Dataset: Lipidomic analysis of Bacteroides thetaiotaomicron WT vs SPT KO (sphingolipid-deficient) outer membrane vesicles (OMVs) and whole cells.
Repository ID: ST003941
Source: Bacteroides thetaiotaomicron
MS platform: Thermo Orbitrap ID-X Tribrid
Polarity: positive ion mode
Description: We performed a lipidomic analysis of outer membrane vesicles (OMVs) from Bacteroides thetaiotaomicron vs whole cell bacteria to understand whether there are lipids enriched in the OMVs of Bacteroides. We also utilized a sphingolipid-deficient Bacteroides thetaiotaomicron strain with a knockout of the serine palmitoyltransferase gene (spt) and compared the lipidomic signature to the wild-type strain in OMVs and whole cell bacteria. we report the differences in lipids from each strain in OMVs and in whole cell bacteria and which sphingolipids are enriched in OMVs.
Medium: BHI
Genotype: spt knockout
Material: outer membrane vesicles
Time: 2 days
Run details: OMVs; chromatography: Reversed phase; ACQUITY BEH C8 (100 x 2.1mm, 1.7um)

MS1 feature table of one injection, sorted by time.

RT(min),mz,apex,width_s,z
5.70,243.195,2.2e5,2,1
5.70,226.180,1.5e5,3,1
5.70,211.169,1.4e5,2,1
5.70,259.190,1.0e5,2,1
5.71,636.981,1.6e5,8,1
5.71,696.526,1.1e5,2,1
5.71,221.175,9.7e4,3,1
5.72,652.500,9.7e4,3,1
5.73,306.277,2.2e5,3,1
5.73,636.479,1.9e5,7,-
5.73,608.474,7.6e4,3,1
5.73,496.898,5.2e4,40,-
5.73,323.292,1.4e5,4,1
5.73,425.324,1.3e5,3,1
5.73,338.342,1.2e5,3,1
5.74,356.292,2.1e5,3,1
5.74,334.310,1.9e5,3,1
5.74,406.329,1.3e5,3,1
5.75,525.355,6.9e4,2,1
5.75,777.545,7.0e4,2,2
5.76,523.340,5.5e4,4,1
5.76,297.082,5.3e4,3,-
5.77,676.503,1.9e5,3,1
5.77,755.532,9.8e4,3,2
5.77,733.519,1.6e5,2,2
5.77,509.699,5.8e4,3,3
5.77,338.305,5.3e4,4,-
5.78,711.506,2.2e5,3,2
5.79,458.421,5.5e4,2,1
5.79,689.493,2.9e5,3,2
5.79,381.298,2.1e5,2,-
5.80,679.503,4.1e5,4,1
5.80,667.479,3.6e5,3,2
5.82,564.460,2.4e5,3,1
5.82,542.478,7.1e4,3,1
5.83,962.736,5.2e4,7,-
5.83,544.494,1.8e5,3,1
5.83,389.198,5.8e4,3,-
5.83,321.210,5.4e4,2,-
5.85,309.279,8.8e4,3,1
5.85,1096.793,5.8e4,3,1
5.87,535.401,3.5e5,3,2
5.87,343.210,1.1e5,14,-
5.87,371.101,9.9e4,2,1
5.87,554.176,9.4e4,3,1
5.87,1052.767,6.1e4,3,1
5.88,513.387,2.6e5,3,2
5.88,1008.741,7.8e4,3,1
5.89,491.374,2.1e5,2,2
5.89,964.715,9.8e4,3,1
5.89,293.284,6.3e4,3,-
5.91,341.305,3.9e5,3,1
5.91,469.361,1.2e5,3,2
5.91,920.688,1.0e5,3,1
5.91,739.606,8.3e4,2,1
5.91,397.272,7.9e4,3,1
5.91,690.601,5.4e4,2,1
5.91,359.316,2.9e5,3,1
5.91,553.494,1.9e5,3,1
5.91,876.662,1.1e5,3,1
5.91,447.348,5.1e4,3,2
5.92,665.500,1.9e5,8,2
5.93,832.636,1.3e5,3,1
5.93,491.292,2.1e5,3,1
5.93,377.198,5.7e4,4,-
5.95,788.610,1.4e5,3,1
5.95,744.584,1.5e5,3,1
5.97,700.557,1.4e5,3,1
5.97,536.854,6.0e4,39,-
5.97,701.484,5.1e4,3,1
5.97,717.449,5.1e4,3,1
5.98,681.518,3.9e5,4,1
5.98,656.531,1.3e5,3,1
5.99,612.505,1.1e5,3,1
6.00,454.867,1.4e5,76,-
6.00,690.518,9.5e4,3,1
6.01,351.287,1.8e5,3,1
6.01,568.478,9.1e4,3,1
6.02,564.460,2.9e5,3,1
6.02,594.413,1.0e5,2,1
6.02,524.452,5.7e4,3,1
6.03,371.292,3.8e5,3,1
6.03,542.478,7.7e4,3,1
6.03,299.273,6.9e4,3,-
6.05,519.406,7.9e4,7,1
6.06,1020.777,6.1e4,6,1
6.06,478.839,5.4e4,39,-
6.07,519.907,5.8e4,6,-
6.08,408.381,1.4e5,3,1
6.08,386.399,1.0e5,3,1
6.09,715.500,7.8e4,3,1
6.09,731.465,7.6e4,3,1
6.09,429.240,8.8e4,3,1
6.09,279.159,8.3e4,3,1
6.09,409.293,7.9e4,5,1
6.09,803.544,5.2e4,2,1
6.09,828.560,5.1e4,4,1
6.11,489.334,1.8e5,3,1
6.11,748.585,5.8e4,2,1
6.11,491.350,1.7e5,3,1
6.11,451.357,1.0e5,3,1
6.11,301.289,6.1e4,3,1
6.12,399.230,1.6e5,3,1
6.12,468.867,1.6e5,40,1
6.12,474.884,9.0e4,39,-
6.12,377.248,6.7e4,3,-
6.12,374.282,6.0e4,4,-
6.13,695.023,1.1e5,9,1
6.13,369.352,9.7e4,3,1
6.13,488.899,6.2e4,40,-
6.14,567.510,9.8e4,3,1
6.15,589.492,3.1e5,3,1
6.15,643.489,1.1e5,3,1
6.15,470.840,5.2e4,38,-
6.15,406.896,1.1e5,39,-
6.15,284.937,5.1e4,39,-
6.16,564.460,2.2e5,3,1
6.16,442.868,7.3e4,39,-
6.16,337.308,5.7e4,3,-
6.17,575.434,1.1e5,4,1
6.18,482.883,1.2e5,40,-
6.18,428.911,5.2e4,40,-
6.19,393.298,2.7e5,3,1
6.19,371.316,2.5e5,3,1
6.19,436.340,5.8e4,3,-
6.20,428.852,6.2e4,38,-
6.21,637.306,3.5e5,3,1
6.21,761.485,1.8e5,2,1
6.21,766.441,1.4e5,3,1
6.21,695.359,1.1e5,2,1
6.21,479.211,6.2e4,15,-
6.21,782.415,5.1e4,3,1
6.22,456.299,6.1e4,13,-
6.22,478.368,2.9e5,3,1
6.22,324.326,1.3e5,3,1
6.22,483.323,8.8e4,3,1
6.22,484.856,5.8e4,39,-
6.23,352.321,1.2e5,3,1
6.23,346.308,7.0e4,3,1
6.23,608.465,5.8e4,4,1
6.24,504.838,5.6e4,39,-
6.24,454.851,9.0e4,40,-
6.24,594.471,5.7e4,5,1
6.26,548.928,7.9e4,6,2
6.26,733.481,1.8e5,3,1
6.26,739.498,8.8e4,3,1
6.26,801.468,8.7e4,3,1
6.27,461.255,3.6e5,12,1
6.27,717.516,2.0e5,3,1
6.27,535.397,1.3e5,3,1
6.28,548.427,1.4e5,6,-
6.28,428.285,5.8e4,13,-
6.28,1078.819,5.6e4,7,-
6.29,507.345,6.9e4,3,1
6.30,436.851,5.3e4,39,-
6.32,427.282,2.2e5,13,-
6.32,452.870,1.7e5,76,-
6.32,723.542,1.1e5,8,2
6.32,456.864,6.6e4,75,-
6.32,564.460,5.4e4,3,-
6.33,707.133,7.4e4,4,-
6.34,405.300,1.5e5,9,1
6.34,527.188,1.1e5,4,1
6.34,639.146,1.1e5,4,1
6.34,571.158,9.6e4,4,1
6.34,765.454,6.8e4,2,1
6.34,495.172,6.5e4,4,1
6.34,877.411,5.9e4,2,1
6.34,405.229,3.0e5,3,1
6.34,459.201,2.6e5,3,1
6.34,355.252,2.6e5,3,1
6.34,467.199,2.1e5,3,1
6.34,383.247,2.1e5,3,1
6.34,473.216,2.1e5,4,1
6.34,535.187,2.1e5,4,1
6.34,453.184,2.0e5,3,1
6.34,629.479,1.9e5,2,1
6.34,607.497,1.7e5,2,1
6.34,697.467,1.4e5,2,1
6.34,382.263,1.4e5,3,1
6.34,341.236,1.3e5,3,1
6.34,691.450,1.2e5,2,1
6.34,329.243,1.1e5,2,-
6.34,577.175,1.0e5,4,1
6.34,759.437,9.6e4,2,1
6.34,773.453,9.3e4,2,1
6.34,541.204,8.8e4,4,1
6.34,549.202,8.5e4,4,1
6.34,657.505,7.7e4,3,1
6.34,369.231,7.6e4,3,1
6.34,557.142,7.0e4,4,1
6.34,801.426,6.7e4,3,1
6.34,705.466,6.3e4,2,1
6.34,256.227,6.2e4,3,-
6.34,630.578,6.2e4,2,1
6.34,645.162,6.0e4,4,1
6.34,711.483,5.7e4,2,-
6.34,481.215,5.6e4,3,-
6.34,509.187,5.3e4,3,-
6.34,795.408,5.3e4,2,-
